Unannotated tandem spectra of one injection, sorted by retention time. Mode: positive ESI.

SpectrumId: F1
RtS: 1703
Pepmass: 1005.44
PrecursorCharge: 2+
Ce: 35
mz: [327.09,533.44,620.37,751.52,833.94,880.52,930.52,941.20,979.15,984.49,987.69,988.50,1122.17,1157.49,1259.60,1566.78,1567.93,1592.45]
intensity: [21,28,49,34,33,66,22,23,37,31,74,77,23,23,34,100,47,26]

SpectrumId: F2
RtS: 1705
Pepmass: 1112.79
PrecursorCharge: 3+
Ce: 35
mz: [1086.51]
intensity: [100]

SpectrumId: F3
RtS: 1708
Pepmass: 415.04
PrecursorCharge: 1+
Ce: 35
mz: [326.94,344.15,344.93,396.81,398.99,414.79]
intensity: [100,2,9,16,4,2]

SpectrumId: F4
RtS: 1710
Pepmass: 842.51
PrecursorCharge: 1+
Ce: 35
mz: [272.25,352.99,436.09,482.06,535.22,553.36,655.90,765.57,798.60,806.37,812.60,820.61,821.41,822.02,823.15,824.39,825.31,833.65]
intensity: [19,17,68,19,42,23,16,17,95,18,45,65,17,24,21,100,29,25]

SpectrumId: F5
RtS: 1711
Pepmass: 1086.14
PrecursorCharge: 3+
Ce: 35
mz: [571.39,686.48,787.44,915.50,1025.79,1068.57,1069.64,1074.86,1209.72,1227.57,1236.34,1277.59,1286.39,1287.34,1338.48,1399.00,1494.88,1542.55]
intensity: [100,86,73,67,63,65,53,45,79,52,88,48,57,48,59,47,62,87]

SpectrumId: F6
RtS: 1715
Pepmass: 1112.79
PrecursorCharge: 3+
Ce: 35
mz: [1086.52]
intensity: [100]

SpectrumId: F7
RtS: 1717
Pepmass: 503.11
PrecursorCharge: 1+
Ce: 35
mz: [221.19,265.10,281.01,298.69,341.04,415.00,431.32,466.71,467.41,474.43,484.53,485.36,488.49,494.37]
intensity: [8,3,100,6,11,31,2,3,2,2,11,17,2,4]

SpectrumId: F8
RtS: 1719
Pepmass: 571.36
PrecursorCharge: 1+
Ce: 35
mz: [254.54,255.29,272.30,368.17,436.17,442.32,492.27,494.74,525.23,529.28,534.97,537.49,541.52,551.31,553.21,554.27,561.09,562.09]
intensity: [11,32,10,10,6,8,7,6,9,8,18,6,7,13,100,27,7,14]

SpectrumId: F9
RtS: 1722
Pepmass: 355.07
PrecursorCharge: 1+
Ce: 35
mz: [267.01,285.02,337.00,339.09]
intensity: [100,13,4,4]

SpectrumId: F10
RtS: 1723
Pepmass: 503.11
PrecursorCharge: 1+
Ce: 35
mz: [221.23,265.06,281.01,298.35,298.97,340.93,409.02,415.07,458.18,459.50,474.85,483.84,484.75,485.52,493.54]
intensity: [7,4,100,3,2,9,2,23,2,2,3,2,15,3,4]

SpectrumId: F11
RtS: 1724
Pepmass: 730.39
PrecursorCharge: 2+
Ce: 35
mz: [584.35,632.60,645.34,646.00,674.17,711.88,712.78,713.42,747.42,876.60,877.53,975.74,1046.59,1047.58,1070.69,1161.65,1162.61,1256.81]
intensity: [86,48,82,39,47,45,52,39,31,100,29,87,83,33,34,83,43,36]

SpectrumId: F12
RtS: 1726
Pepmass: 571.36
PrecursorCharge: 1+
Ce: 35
mz: [254.63,255.32,272.18,368.25,417.17,456.80,474.32,512.15,526.08,534.53,541.19,547.53,551.37,552.73,553.45,554.37,561.58,562.54]
intensity: [16,40,25,19,10,18,17,10,11,10,20,9,16,59,100,34,24,14]

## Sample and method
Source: Homo sapiens
Instrument: Thermo LTQ XL
Method: gel loaded with 2ug_Protein
Treatment: exercise on treadmill
Fraction: gel slice B
Material: sweat
This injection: chromatography: Reversed phase; Easy-Spray PepMap 50µm x 150µm, 100Å, 2µm
Data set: The in-gel proteomic characterization of exercise-induced sweat - (part III)
